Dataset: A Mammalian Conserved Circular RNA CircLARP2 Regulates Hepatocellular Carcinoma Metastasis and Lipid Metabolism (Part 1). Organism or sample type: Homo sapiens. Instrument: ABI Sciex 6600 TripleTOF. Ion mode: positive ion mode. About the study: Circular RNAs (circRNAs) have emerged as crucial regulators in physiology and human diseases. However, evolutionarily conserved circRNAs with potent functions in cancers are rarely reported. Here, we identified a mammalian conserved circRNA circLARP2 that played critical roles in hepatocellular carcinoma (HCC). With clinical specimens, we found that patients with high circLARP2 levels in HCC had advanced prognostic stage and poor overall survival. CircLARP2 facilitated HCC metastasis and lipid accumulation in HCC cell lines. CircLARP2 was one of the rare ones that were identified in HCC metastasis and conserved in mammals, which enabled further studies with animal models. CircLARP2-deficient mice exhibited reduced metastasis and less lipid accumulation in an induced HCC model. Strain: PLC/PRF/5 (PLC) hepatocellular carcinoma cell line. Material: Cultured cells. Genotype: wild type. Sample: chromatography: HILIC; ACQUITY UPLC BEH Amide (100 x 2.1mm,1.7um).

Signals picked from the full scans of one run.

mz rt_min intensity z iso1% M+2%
719.541 11.65 2.5e6 - - -
1546.215 11.66 1.5e7 1 105 -
563.539 11.66 1.2e7 1 40 -
688.548 11.66 9.9e6 1 48 -
1560.226 11.66 6.2e6 1 91 -
1586.234 11.66 6.0e6 1 78 -
793.630 11.66 4.8e6 - - -
1572.219 11.66 4.7e6 - - -
793.588 11.66 2.8e6 - - -
916.679 11.67 4.7e6 - - -
671.523 11.67 4.1e6 - - -
549.486 11.67 3.0e6 - - -
952.704 11.70 3.2e6 - - -
217.929 11.70 2.7e6 - - -
817.680 11.70 2.7e6 - - -
1575.248 11.73 4.0e6 - - -
1543.180 11.73 3.3e6 - - -
1624.224 11.73 3.3e6 - - -
796.582 11.74 1.8e7 - - -
1599.284 11.74 1.4e7 1 117 54
1628.255 11.74 1.1e7 1 119 61
970.719 11.74 6.1e6 1 81 -
1522.214 11.74 4.7e6 - - -
866.653 11.74 4.1e6 - - -
917.678 11.74 3.7e6 - - -
839.634 11.75 8.0e6 - - -
820.583 11.75 6.0e6 - - -
217.924 11.75 3.2e6 - - -
1598.208 11.77 4.7e6 - - -
1625.295 11.77 3.4e6 1 141 -
628.600 11.77 3.0e6 - - -
852.642 11.77 2.5e6 - - -
690.542 11.78 4.9e6 - - -
311.257 11.78 3.0e6 - - -
823.639 11.79 2.3e7 - - -
797.585 11.79 9.0e6 - - -
1558.176 11.79 8.3e6 1 82 -
524.539 11.79 7.5e6 - - -
655.563 11.79 4.8e6 - - -
846.600 11.79 4.6e6 - - -
575.501 11.79 4.6e6 - - -
610.539 11.79 4.0e6 - - -
821.588 11.79 3.6e6 - - -
944.699 11.79 3.1e6 - - -
1584.191 11.79 3.0e6 1 154 -
776.555 11.79 1.7e6 - - -
740.557 11.81 9.0e6 1 50 -
826.571 11.81 7.7e6 - - -
1574.266 11.81 6.7e6 - - -
664.456 11.81 2.4e6 - - -
684.201 11.81 2.2e6 - - -
833.649 11.82 2.9e7 1 57 15
838.628 11.82 1.8e7 - - -
603.533 11.82 1.9e6 - - -
792.550 11.84 6.9e6 1 53 -
890.662 11.84 6.6e6 1 53 -
1505.165 11.84 1.7e6 - - -
784.619 11.85 2.8e7 - - -
807.634 11.85 1.9e7 1 42 17
827.572 11.85 4.2e6 - - -
660.598 11.85 2.2e6 - - -
682.584 11.85 1.8e6 - - -
992.699 11.85 1.7e6 - - -
804.589 11.86 1.9e7 1 60 24
1102.760 11.86 4.2e6 1 56 -
616.601 11.86 3.8e6 1 53 -
520.507 11.86 2.6e6 - - -
822.597 11.87 9.9e6 1 54 -
1120.769 11.87 9.9e6 1 58 23
1574.240 11.87 3.4e6 - - -
1504.162 11.87 1.7e6 - - -
1142.752 11.88 6.1e6 1 75 20
681.579 11.88 3.8e6 - - -
738.538 11.88 3.6e6 - - -
617.549 11.91 4.7e6 1 35 -
758.567 11.92 2.0e7 1 44 -
782.602 11.92 1.4e7 1 50 -
810.636 11.92 1.3e7 - - -
872.651 11.92 1.1e7 1 62 -
579.533 11.92 1.0e7 1 50 9
778.619 11.92 1.0e7 - - -
868.618 11.92 1.0e7 1 57 25
836.652 11.92 9.6e6 1 29 -
792.588 11.92 7.7e6 1 58 -
768.586 11.92 7.5e6 - - -
615.495 11.92 7.5e6 1 34 -
782.565 11.92 7.4e6 1 47 -
820.619 11.92 6.6e6 1 61 -
844.606 11.92 6.1e6 - - -
522.596 11.92 5.3e6 1 43 -
852.585 11.92 4.7e6 1 50 30
604.505 11.92 4.5e6 - - -
798.597 11.92 4.2e6 1 61 -
1152.795 11.92 4.2e6 1 62 -
767.575 11.92 3.9e6 - - -
808.580 11.92 3.5e6 - - -
800.556 11.92 3.4e6 - - -
750.538 11.92 3.1e6 1 32 -
1174.777 11.92 2.9e6 1 57 -
1181.035 11.92 2.8e6 1 83 -
